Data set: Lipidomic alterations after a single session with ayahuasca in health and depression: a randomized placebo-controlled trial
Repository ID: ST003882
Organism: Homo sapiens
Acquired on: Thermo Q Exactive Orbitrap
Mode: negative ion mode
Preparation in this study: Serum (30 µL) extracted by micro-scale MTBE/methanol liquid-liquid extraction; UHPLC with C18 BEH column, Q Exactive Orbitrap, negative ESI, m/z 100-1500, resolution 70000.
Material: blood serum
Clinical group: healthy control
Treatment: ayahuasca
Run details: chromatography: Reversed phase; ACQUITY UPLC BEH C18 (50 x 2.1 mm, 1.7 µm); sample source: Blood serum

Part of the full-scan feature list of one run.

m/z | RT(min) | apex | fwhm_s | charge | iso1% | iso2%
240.9453 | 1.03 | 1.1e5 | 31 | - | - | -
449.2543 | 1.03 | 9.8e4 | 5 | - | - | -
314.8732 | 1.03 | 9.1e4 | 19 | - | - | -
142.0121 | 1.03 | 8.2e4 | 15 | - | - | -
421.1869 | 1.04 | 5.2e5 | 5 | 1 | 16 | -
136.0166 | 1.04 | 4.0e5 | 6 | - | - | -
274.9718 | 1.04 | 3.7e5 | 64 | - | - | -
262.0697 | 1.04 | 1.8e5 | 7 | - | - | -
418.9671 | 1.04 | 1.8e5 | 15 | - | - | -
517.2055 | 1.04 | 8.5e4 | 5 | - | - | -
357.1557 | 1.05 | 4.7e5 | 6 | 1 | 22 | -
375.1812 | 1.05 | 2.9e5 | 5 | - | - | -
181.0095 | 1.05 | 1.3e5 | 19 | - | - | -
313.1294 | 1.05 | 1.0e5 | 9 | - | - | -
156.9515 | 1.05 | 8.8e4 | 63 | - | - | -
220.0075 | 1.05 | 8.7e4 | 14 | - | - | -
452.0723 | 1.05 | 8.4e4 | 21 | - | - | -
545.2604 | 1.05 | 8.1e4 | 5 | - | - | -
333.1111 | 1.06 | 4.7e5 | 5 | 1 | 27 | 28
534.8201 | 1.06 | 1.1e5 | 18 | - | - | -
334.9928 | 1.06 | 1.1e5 | 60 | - | - | -
163.0400 | 1.06 | 1.1e5 | 22 | - | - | -
353.2001 | 1.06 | 9.4e4 | 4 | - | - | -
113.0609 | 1.06 | 9.4e4 | 29 | - | - | -
415.1973 | 1.06 | 8.9e4 | 10 | - | - | -
121.9441 | 1.08 | 3.5e5 | 54 | - | - | -
146.0248 | 1.08 | 3.2e5 | 7 | - | - | -
514.3242 | 1.08 | 3.1e5 | 5 | 1 | 28 | -
135.0452 | 1.08 | 2.8e5 | 8 | - | - | -
487.3058 | 1.08 | 2.7e5 | 4 | - | - | -
183.1390 | 1.08 | 1.5e5 | 7 | - | - | -
496.8900 | 1.08 | 1.5e5 | 24 | - | - | -
301.1445 | 1.08 | 1.5e5 | 5 | - | - | -
360.1299 | 1.08 | 1.2e5 | 4 | - | - | -
511.3498 | 1.08 | 9.6e4 | 4 | - | - | -
313.2385 | 1.08 | 9.3e4 | 16 | - | - | -
141.0532 | 1.09 | 4.0e5 | 46 | - | - | -
112.0517 | 1.09 | 4.0e5 | 5 | - | - | -
237.9499 | 1.09 | 1.1e5 | 30 | - | - | -
421.2241 | 1.09 | 1.0e5 | 4 | - | - | -
146.9829 | 1.09 | 1.0e5 | 7 | - | - | -
285.0857 | 1.10 | 2.6e5 | 7 | - | - | -
393.1718 | 1.10 | 2.3e5 | 7 | - | - | -
144.0454 | 1.10 | 2.2e5 | 10 | - | - | -
396.1460 | 1.10 | 2.1e5 | 7 | - | - | -
307.9931 | 1.10 | 2.1e5 | 57 | - | - | -
165.0408 | 1.10 | 1.8e5 | 5 | - | - | -
480.1875 | 1.10 | 9.7e4 | 4 | - | - | -
343.2279 | 1.10 | 8.3e4 | 9 | - | - | -
188.0461 | 1.11 | 1.2e5 | 8 | - | - | -
431.2285 | 1.11 | 1.0e5 | 17 | - | - | -
146.9718 | 1.11 | 1.0e5 | 8 | - | - | -
375.1665 | 1.11 | 8.4e4 | 18 | - | - | -
246.0747 | 1.13 | 3.3e5 | 8 | - | - | -
352.9489 | 1.13 | 1.0e5 | 62 | - | - | -
158.0610 | 1.13 | 1.0e5 | 6 | - | - | -
147.0451 | 1.13 | 1.0e5 | 8 | - | - | -
294.0937 | 1.13 | 9.5e4 | 10 | - | - | -
537.3465 | 1.13 | 9.1e4 | 13 | - | - | -
198.0748 | 1.14 | 5.0e5 | 9 | - | - | -
793.3812 | 1.14 | 4.9e5 | 5 | 1 | 50 | 17
141.0114 | 1.14 | 4.0e5 | 19 | - | - | -
796.3556 | 1.14 | 2.3e5 | 6 | 1 | 63 | -
313.1197 | 1.14 | 2.3e5 | 5 | - | - | -
769.3364 | 1.14 | 1.6e5 | 5 | - | - | -
215.0651 | 1.14 | 1.4e5 | 5 | - | - | -
222.0304 | 1.14 | 1.2e5 | 6 | - | - | -
397.2257 | 1.14 | 1.2e5 | 4 | - | - | -
146.9600 | 1.14 | 1.2e5 | 11 | - | - | -
817.5795 | 1.14 | 1.1e5 | 13 | - | - | -
376.1148 | 1.14 | 9.3e4 | 4 | - | - | -
380.0327 | 1.16 | 2.6e5 | 30 | 1 | 25 | -
249.0493 | 1.16 | 1.2e5 | 7 | - | - | -
161.9940 | 1.16 | 9.3e4 | 13 | - | - | -
170.0435 | 1.17 | 2.8e5 | 7 | - | - | -
453.1688 | 1.17 | 2.6e5 | 5 | - | - | -
131.0825 | 1.17 | 1.2e5 | 9 | - | - | -
205.0176 | 1.17 | 1.1e5 | 6 | - | - | -
196.0590 | 1.19 | 4.6e5 | 6 | - | - | -
174.0884 | 1.19 | 1.0e5 | 11 | - | - | -
127.0513 | 1.20 | 2.4e5 | 8 | - | - | -
295.2279 | 1.20 | 2.2e5 | 7 | - | - | -
189.0130 | 1.20 | 2.0e5 | 12 | - | - | -
125.9000 | 1.20 | 1.3e5 | 17 | - | - | -
356.9762 | 1.20 | 1.2e5 | 56 | - | - | -
271.2281 | 1.20 | 1.2e5 | 25 | - | - | -
199.0337 | 1.20 | 9.4e4 | 4 | - | - | -
309.0681 | 1.20 | 9.0e4 | 10 | - | - | -
203.0203 | 1.21 | 2.9e5 | 11 | - | - | -
410.1616 | 1.21 | 2.4e5 | 7 | - | - | -
128.0353 | 1.21 | 1.5e5 | 8 | - | - | -
104.0354 | 1.21 | 1.1e5 | 10 | - | - | -
131.0614 | 1.21 | 8.4e4 | 24 | - | - | -
278.0006 | 1.22 | 2.9e5 | 61 | - | - | -
186.0384 | 1.22 | 1.4e5 | 12 | - | - | -
197.1547 | 1.22 | 9.7e4 | 12 | - | - | -
407.1870 | 1.24 | 1.9e5 | 8 | - | - | -
176.0096 | 1.24 | 8.5e4 | 12 | - | - | -
131.0350 | 1.24 | 7.9e4 | 10 | - | - | -
156.0278 | 1.25 | 1.3e5 | 10 | - | - | -
477.2494 | 1.26 | 1.0e5 | 5 | - | - | -
200.0540 | 1.26 | 9.1e4 | 16 | - | - | -
421.1425 | 1.26 | 8.2e4 | 5 | - | - | -
719.3440 | 1.27 | 4.1e5 | 5 | 1 | 65 | -
722.3188 | 1.27 | 2.8e5 | 5 | 1 | 45 | -
695.2992 | 1.27 | 1.7e5 | 5 | - | - | -
188.8975 | 1.27 | 1.5e5 | 48 | - | - | -
653.3017 | 1.29 | 2.1e5 | 8 | 1 | 42 | -
118.0511 | 1.29 | 1.8e5 | 15 | - | - | -
343.2277 | 1.31 | 1.9e5 | 5 | - | - | -
223.1702 | 1.31 | 9.9e4 | 5 | - | - | -
755.0723 | 1.32 | 2.6e5 | 4 | 1 | 43 | -
141.0615 | 1.32 | 1.9e5 | 21 | - | - | -
144.0277 | 1.33 | 2.0e5 | 21 | - | - | -
125.9001 | 1.33 | 1.2e5 | 19 | - | - | -
131.0462 | 1.33 | 1.1e5 | 19 | - | - | -
337.2052 | 1.33 | 1.1e5 | 4 | - | - | -
140.9129 | 1.33 | 1.0e5 | 33 | - | - | -
319.2279 | 1.35 | 2.7e5 | 5 | - | - | -
223.0280 | 1.35 | 1.4e5 | 4 | - | - | -
216.0237 | 1.35 | 8.7e4 | 13 | - | - | -
203.0284 | 1.36 | 2.4e5 | 16 | - | - | -
196.9944 | 1.36 | 2.1e5 | 69 | - | - | -
223.1341 | 1.37 | 9.3e4 | 9 | - | - | -
434.8863 | 1.37 | 8.7e4 | 16 | - | - | -
424.1777 | 1.38 | 1.7e5 | 10 | - | - | -
421.2029 | 1.38 | 1.5e5 | 8 | - | - | -
403.0000 | 1.38 | 1.4e5 | 13 | - | - | -
408.8791 | 1.38 | 1.0e5 | 19 | - | - | -
172.9501 | 1.38 | 8.2e4 | 40 | - | - | -
270.9352 | 1.40 | 2.0e5 | 20 | - | - | -
330.9017 | 1.40 | 1.9e5 | 13 | - | - | -
352.9381 | 1.40 | 1.3e5 | 14 | - | - | -
142.9751 | 1.40 | 1.2e5 | 23 | - | - | -
459.2025 | 1.40 | 9.3e4 | 7 | - | - | -
451.1710 | 1.40 | 8.4e4 | 9 | - | - | -
412.9050 | 1.41 | 1.9e5 | 13 | - | - | -
144.0277 | 1.41 | 1.8e5 | 13 | - | - | -
238.9940 | 1.41 | 1.7e5 | 14 | - | - | -
162.9399 | 1.41 | 1.2e5 | 15 | - | - | -
430.8610 | 1.41 | 1.1e5 | 16 | - | - | -
625.1642 | 1.42 | 2.1e5 | 5 | - | - | -
141.0120 | 1.43 | 3.5e5 | 22 | - | - | -
146.9732 | 1.43 | 1.1e5 | 4 | - | - | -
533.2761 | 1.45 | 1.5e5 | 5 | - | - | -
689.1769 | 1.47 | 3.0e5 | 5 | 1 | 21 | -
146.9598 | 1.47 | 1.3e5 | 12 | - | - | -
354.2650 | 1.48 | 1.1e5 | 4 | - | - | -
753.1891 | 1.50 | 2.1e5 | 5 | 1 | 47 | -
249.1133 | 1.50 | 1.0e5 | 4 | - | - | -
385.9705 | 1.51 | 1.1e5 | 53 | - | - | -
413.1972 | 1.52 | 1.6e5 | 6 | - | - | -
469.2841 | 1.53 | 2.6e5 | 52 | - | - | -
817.2014 | 1.53 | 1.3e5 | 6 | - | - | -
987.0915 | 1.53 | 1.2e5 | 4 | 1 | 52 | -
316.1166 | 1.54 | 8.8e4 | 4 | - | - | -
172.9651 | 1.54 | 8.5e4 | 7 | - | - | -
355.1674 | 1.54 | 8.3e4 | 4 | - | - | -
136.9360 | 1.54 | 8.3e4 | 59 | - | - | -
499.1716 | 1.56 | 2.7e5 | 4 | - | - | -
431.1836 | 1.56 | 2.6e5 | 4 | 1 | 23 | -
146.9719 | 1.56 | 1.2e5 | 41 | - | - | -
234.9758 | 1.57 | 1.3e5 | 60 | - | - | -
443.2605 | 1.57 | 1.2e5 | 41 | - | - | -
263.1654 | 1.57 | 8.7e4 | 3 | - | - | -
234.1027 | 1.58 | 2.5e5 | 4 | - | - | -
241.1446 | 1.58 | 9.1e4 | 38 | - | - | -
144.0278 | 1.59 | 1.6e5 | 16 | - | - | -
225.1860 | 1.61 | 2.6e5 | 7 | - | - | -
146.9599 | 1.61 | 1.2e5 | 7 | - | - | -
375.8940 | 1.62 | 1.7e5 | 56 | - | - | -
473.2830 | 1.62 | 1.6e5 | 5 | - | - | -
689.1758 | 1.64 | 8.6e4 | 6 | - | - | -
289.9086 | 1.66 | 9.9e4 | 46 | - | - | -
279.9180 | 1.66 | 9.1e4 | 16 | - | - | -
248.0801 | 1.66 | 8.1e4 | 15 | - | - | -
336.8937 | 1.66 | 8.0e4 | 20 | - | - | -
220.1191 | 1.68 | 1.6e5 | 6 | - | - | -
546.2591 | 1.68 | 1.4e5 | 44 | - | - | -
218.9634 | 1.69 | 1.0e5 | 21 | - | - | -
125.9001 | 1.71 | 1.0e5 | 12 | - | - | -
172.9652 | 1.71 | 8.0e4 | 10 | - | - | -
753.1893 | 1.72 | 1.3e5 | 8 | - | - | -
332.8839 | 1.72 | 1.3e5 | 58 | - | - | -
365.8887 | 1.72 | 8.0e4 | 25 | - | - | -
292.9460 | 1.73 | 4.8e5 | 59 | - | - | -
141.0112 | 1.73 | 3.0e5 | 11 | - | - | -
294.8883 | 1.73 | 1.9e5 | 54 | - | - | -
130.9922 | 1.73 | 1.6e5 | 8 | - | - | -
125.0431 | 1.73 | 1.4e5 | 8 | - | - | -
300.9121 | 1.73 | 7.9e4 | 25 | - | - | -
392.9057 | 1.74 | 3.0e5 | 56 | - | - | -
147.9630 | 1.74 | 1.5e5 | 51 | - | - | -
256.9195 | 1.74 | 1.1e5 | 27 | - | - | -
293.8912 | 1.75 | 2.9e5 | 44 | - | - | -
141.0628 | 1.75 | 1.4e5 | 8 | - | - | -
373.8975 | 1.75 | 1.4e5 | 27 | - | - | -
125.8999 | 1.75 | 9.1e4 | 6 | - | - | -
293.9456 | 1.75 | 8.4e4 | 32 | - | - | -
220.9960 | 1.77 | 1.0e5 | 52 | - | - | -
494.8283 | 1.77 | 9.2e4 | 16 | - | - | -
315.9272 | 1.78 | 3.4e5 | 61 | - | - | -
572.8053 | 1.78 | 1.2e5 | 25 | - | - | -
355.9779 | 1.79 | 4.5e5 | 49 | - | - | -
393.9044 | 1.79 | 1.5e5 | 13 | - | - | -
430.8355 | 1.79 | 1.1e5 | 49 | - | - | -
433.2356 | 1.79 | 1.1e5 | 6 | - | - | -
442.8668 | 1.79 | 8.8e4 | 23 | - | - | -
434.8614 | 1.80 | 4.0e5 | 57 | 1 | 28 | -
270.8985 | 1.80 | 8.0e4 | 47 | - | - | -
391.9084 | 1.82 | 5.0e5 | 46 | - | - | -
334.8966 | 1.82 | 1.6e5 | 27 | - | - | -
512.8387 | 1.82 | 1.1e5 | 23 | - | - | -
236.9923 | 1.82 | 8.3e4 | 32 | - | - | -
209.9690 | 1.83 | 4.1e5 | 51 | - | - | -
469.8854 | 1.83 | 1.4e5 | 18 | - | - | -
433.9552 | 1.83 | 1.3e5 | 47 | - | - | -
817.2022 | 1.83 | 1.3e5 | 10 | - | - | -
376.8913 | 1.83 | 1.2e5 | 50 | - | - | -
190.8947 | 1.83 | 1.1e5 | 50 | - | - | -
148.9701 | 1.85 | 2.9e5 | 51 | - | - | -
556.8568 | 1.85 | 1.3e5 | 4 | - | - | -
125.9002 | 1.85 | 8.1e4 | 5 | - | - | -
508.8127 | 1.87 | 8.4e4 | 42 | - | - | -
419.9128 | 1.88 | 9.0e4 | 5 | - | - | -
582.9733 | 1.89 | 4.0e5 | 7 | - | - | -
664.9778 | 1.89 | 3.0e5 | 5 | - | - | -
664.9219 | 1.89 | 3.0e5 | 7 | - | - | -
467.3123 | 1.89 | 2.3e5 | 10 | - | - | -
198.9755 | 1.89 | 2.3e5 | 5 | - | - | -
746.9253 | 1.89 | 1.9e5 | 6 | - | - | -
401.2180 | 1.89 | 1.7e5 | 10 | - | - | -
331.1399 | 1.89 | 1.6e5 | 7 | - | - | -
314.9821 | 1.89 | 1.2e5 | 17 | - | - | -
560.9372 | 1.89 | 1.2e5 | 3 | - | - | -
225.9946 | 1.90 | 5.0e5 | 6 | - | - | -
446.9819 | 1.90 | 4.2e5 | 4 | - | - | -
282.9481 | 1.90 | 4.1e5 | 8 | - | - | -
545.0154 | 1.90 | 4.1e5 | 6 | - | - | -
194.9885 | 1.90 | 3.9e5 | 4 | - | - | -
364.9511 | 1.90 | 3.8e5 | 7 | - | - | -
636.0097 | 1.90 | 3.3e5 | 3 | - | - | -
375.9851 | 1.90 | 3.0e5 | 3 | - | - | -
821.0027 | 1.90 | 2.8e5 | 4 | - | - | -
604.9005 | 1.90 | 2.6e5 | 5 | - | - | -
413.0031 | 1.90 | 2.6e5 | 4 | - | - | -
561.3072 | 1.90 | 2.6e5 | 4 | - | - | -
331.0001 | 1.90 | 2.3e5 | 6 | - | - | -
405.2862 | 1.90 | 1.8e5 | 7 | - | - | -
155.0323 | 1.90 | 1.8e5 | 6 | - | - | -
537.3472 | 1.90 | 1.7e5 | 7 | - | - | -
225.1116 | 1.90 | 1.6e5 | 6 | - | - | -
470.9878 | 1.90 | 1.5e5 | 5 | - | - | -
273.1345 | 1.90 | 1.5e5 | 10 | - | - | -
197.0796 | 1.90 | 1.3e5 | 7 | - | - | -
299.1503 | 1.90 | 1.2e5 | 7 | - | - | -
388.9846 | 1.90 | 1.2e5 | 6 | - | - | -
118.0412 | 1.90 | 1.0e5 | 10 | - | - | -
183.0329 | 1.90 | 9.9e4 | 6 | - | - | -
608.9913 | 1.92 | 5.0e5 | 4 | - | - | -
164.9570 | 1.92 | 4.9e5 | 4 | - | - | -
554.0071 | 1.92 | 4.9e5 | 3 | - | - | -
410.9872 | 1.92 | 4.9e5 | 5 | - | - | -
364.9785 | 1.92 | 4.7e5 | 6 | - | - | -
118.9695 | 1.92 | 4.6e5 | 10 | - | - | -
731.0127 | 1.92 | 4.0e5 | 4 | - | - | -
276.9919 | 1.92 | 3.9e5 | 5 | - | - | -
627.0181 | 1.92 | 3.6e5 | 5 | - | - | -
947.0325 | 1.92 | 2.7e5 | 3 | - | - | -
256.9580 | 1.92 | 2.5e5 | 7 | - | - | -
390.3123 | 1.92 | 2.3e5 | 8 | - | - | -
333.1553 | 1.92 | 2.2e5 | 6 | - | - | -
386.8236 | 1.92 | 2.1e5 | 4 | - | - | -
359.1712 | 1.92 | 1.7e5 | 7 | - | - | -
343.1761 | 1.92 | 1.7e5 | 4 | - | - | -
287.0447 | 1.92 | 1.7e5 | 7 | - | - | -
327.0002 | 1.92 | 1.6e5 | 7 | - | - | -
881.2144 | 1.92 | 1.4e5 | 7 | - | - | -
357.1917 | 1.92 | 1.3e5 | 7 | - | - | -
229.1080 | 1.92 | 1.2e5 | 8 | - | - | -
690.9934 | 1.93 | 4.3e5 | 3 | - | - | -
492.9905 | 1.93 | 4.3e5 | 6 | - | - | -
181.0094 | 1.93 | 3.9e5 | 7 | - | - | -
444.3331 | 1.93 | 3.3e5 | 5 | - | - | -
528.9854 | 1.93 | 3.2e5 | 4 | - | - | -
255.9604 | 1.93 | 3.0e5 | 10 | - | - | -
547.3115 | 1.93 | 3.0e5 | 5 | - | - | -
446.9547 | 1.93 | 3.0e5 | 5 | - | - | -
768.9613 | 1.93 | 2.6e5 | 4 | - | - | -
850.9636 | 1.93 | 2.6e5 | 3 | - | - | -
194.9398 | 1.93 | 2.6e5 | 10 | - | - | -
399.0403 | 1.93 | 2.3e5 | 4 | - | - | -
238.9940 | 1.93 | 2.3e5 | 8 | - | - | -
329.1605 | 1.93 | 2.1e5 | 6 | - | - | -
259.1189 | 1.93 | 2.1e5 | 5 | - | - | -
660.8422 | 1.93 | 2.0e5 | 6 | - | - | -
417.2128 | 1.93 | 2.0e5 | 5 | - | - | -
157.0506 | 1.93 | 2.0e5 | 5 | - | - | -
282.9760 | 1.93 | 2.0e5 | 7 | - | - | -
440.8945 | 1.93 | 1.9e5 | 7 | - | - | -
241.1083 | 1.93 | 1.8e5 | 7 | - | - | -
141.2328 | 1.93 | 1.8e5 | 6 | - | - | -
403.1973 | 1.93 | 1.8e5 | 4 | - | - | -
415.2340 | 1.93 | 1.7e5 | 7 | - | - | -
315.1448 | 1.93 | 1.5e5 | 8 | - | - | -
375.2025 | 1.93 | 1.3e5 | 10 | - | - | -
473.2767 | 1.93 | 1.2e5 | 4 | - | - | -
500.9702 | 1.94 | 5.5e5 | 7 | - | - | -
389.0763 | 1.94 | 3.7e5 | 4 | - | - | -
317.1605 | 1.94 | 2.9e5 | 4 | - | - | -
171.0275 | 1.94 | 2.6e5 | 6 | - | - | -
522.8978 | 1.94 | 2.3e5 | 7 | - | - | -
431.2289 | 1.94 | 2.1e5 | 9 | - | - | -
331.1763 | 1.94 | 1.7e5 | 7 | - | - | -
467.2878 | 1.94 | 1.5e5 | 8 | - | - | -
243.1237 | 1.94 | 1.5e5 | 7 | - | - | -
200.9452 | 1.95 | 4.7e5 | 10 | - | - | -
283.0287 | 1.95 | 1.4e5 | 15 | - | - | -
179.0714 | 1.95 | 1.1e5 | 5 | - | - | -
336.9098 | 1.96 | 4.4e5 | 18 | - | - | -
129.9758 | 1.96 | 3.2e5 | 7 | - | - | -
297.0081 | 1.96 | 1.8e5 | 8 | - | - | -
322.9485 | 1.96 | 1.2e5 | 2 | - | - | -
337.9641 | 1.96 | 1.1e5 | 4 | - | - | -
231.1753 | 1.98 | 3.5e5 | 6 | - | - | -
496.8902 | 1.98 | 2.6e5 | 11 | - | - | -
556.8568 | 1.99 | 1.5e5 | 9 | - | - | -
396.8764 | 1.99 | 1.1e5 | 19 | - | - | -
414.8871 | 2.00 | 4.1e5 | 19 | - | - | -
197.9632 | 2.00 | 2.8e5 | 7 | - | - | -
316.9247 | 2.00 | 1.3e5 | 20 | - | - | -
121.9441 | 2.01 | 4.5e5 | 84 | - | - | -
489.2777 | 2.01 | 4.0e5 | 5 | 1 | 26 | -
234.1580 | 2.01 | 2.6e5 | 9 | - | - | -
147.9630 | 2.01 | 2.1e5 | 42 | - | - | -
144.0278 | 2.01 | 2.0e5 | 13 | - | - | -
230.0282 | 2.01 | 1.6e5 | 9 | - | - | -
227.1654 | 2.03 | 9.9e4 | 21 | - | - | -
146.9720 | 2.04 | 1.3e5 | 11 | - | - | -
239.2017 | 2.04 | 1.0e5 | 7 | - | - | -
155.1078 | 2.04 | 8.0e4 | 7 | - | - | -
247.1702 | 2.05 | 3.4e5 | 5 | - | - | -
474.8539 | 2.05 | 1.8e5 | 67 | - | - | -
248.0800 | 2.05 | 8.3e4 | 8 | - | - | -
654.8084 | 2.08 | 1.1e5 | 19 | - | - | -
240.9453 | 2.08 | 1.0e5 | 19 | - | - | -
254.9067 | 2.14 | 9.8e4 | 68 | - | - | -
125.0432 | 2.14 | 8.6e4 | 86 | - | - | -
169.0171 | 2.14 | 8.4e4 | 32 | - | - | -
376.8914 | 2.16 | 1.2e5 | 78 | - | - | -
279.9180 | 2.16 | 9.3e4 | 10 | - | - | -
141.0919 | 2.16 | 9.2e4 | 13 | - | - | -
356.9767 | 2.19 | 9.4e4 | 37 | - | - | -
141.0114 | 2.20 | 3.5e5 | 19 | - | - | -
218.9634 | 2.20 | 9.1e4 | 44 | - | - | -
323.1894 | 2.20 | 9.0e4 | 8 | - | - | -
172.9500 | 2.20 | 8.0e4 | 23 | - | - | -
309.2049 | 2.21 | 1.9e5 | 6 | - | - | -
146.9607 | 2.21 | 1.3e5 | 8 | - | - | -
125.9001 | 2.21 | 9.0e4 | 33 | - | - | -
156.9515 | 2.23 | 9.3e4 | 81 | - | - | -
470.2793 | 2.24 | 9.6e4 | 11 | - | - | -
334.9929 | 2.24 | 8.7e4 | 82 | - | - | -
409.2360 | 2.25 | 1.3e5 | 4 | - | - | -
140.9723 | 2.27 | 1.6e5 | 27 | - | - | -
330.9559 | 2.27 | 1.5e5 | 27 | - | - | -
320.9971 | 2.29 | 3.2e5 | 8 | - | - | -
142.9751 | 2.29 | 2.6e5 | 7 | - | - | -
238.9941 | 2.29 | 2.4e5 | 7 | - | - | -
270.9351 | 2.29 | 2.3e5 | 7 | - | - | -
162.9399 | 2.30 | 2.5e5 | 6 | - | - | -
412.9049 | 2.30 | 2.4e5 | 9 | - | - | -
352.9381 | 2.30 | 1.7e5 | 6 | - | - | -
434.8864 | 2.30 | 8.0e4 | 7 | - | - | -
183.9056 | 2.30 | 8.0e4 | 5 | - | - | -
330.9018 | 2.31 | 2.9e5 | 8 | - | - | -
403.0000 | 2.31 | 1.3e5 | 9 | - | - | -
408.8795 | 2.32 | 1.6e5 | 7 | - | - | -
430.8608 | 2.32 | 1.5e5 | 10 | - | - | -
146.9716 | 2.34 | 1.2e5 | 8 | - | - | -
146.9597 | 2.35 | 1.2e5 | 26 | - | - | -
131.0615 | 2.35 | 8.5e4 | 10 | - | - | -
418.3257 | 2.36 | 8.8e4 | 43 | - | - | -
146.9721 | 2.37 | 1.0e5 | 13 | - | - | -
307.1223 | 2.40 | 2.6e5 | 6 | - | - | -
172.9650 | 2.40 | 8.0e4 | 13 | - | - | -
512.8387 | 2.42 | 1.4e5 | 57 | - | - | -
431.3013 | 2.44 | 8.4e4 | 8 | - | - | -
141.0627 | 2.46 | 1.3e5 | 13 | - | - | -
335.2206 | 2.50 | 8.7e4 | 4 | - | - | -
434.8614 | 2.51 | 4.5e5 | 77 | - | - | -
146.9720 | 2.52 | 1.2e5 | 21 | - | - | -
375.8941 | 2.53 | 1.9e5 | 61 | - | - | -
494.8282 | 2.53 | 1.1e5 | 59 | - | - | -
172.9655 | 2.53 | 8.4e4 | 22 | - | - | -
141.0123 | 2.56 | 2.5e5 | 20 | - | - | -
146.9730 | 2.56 | 1.2e5 | 7 | - | - | -
140.9730 | 2.61 | 1.5e5 | 15 | - | - | -
271.2282 | 2.61 | 8.2e4 | 84 | - | - | -
291.1966 | 2.62 | 8.8e4 | 5 | - | - | -
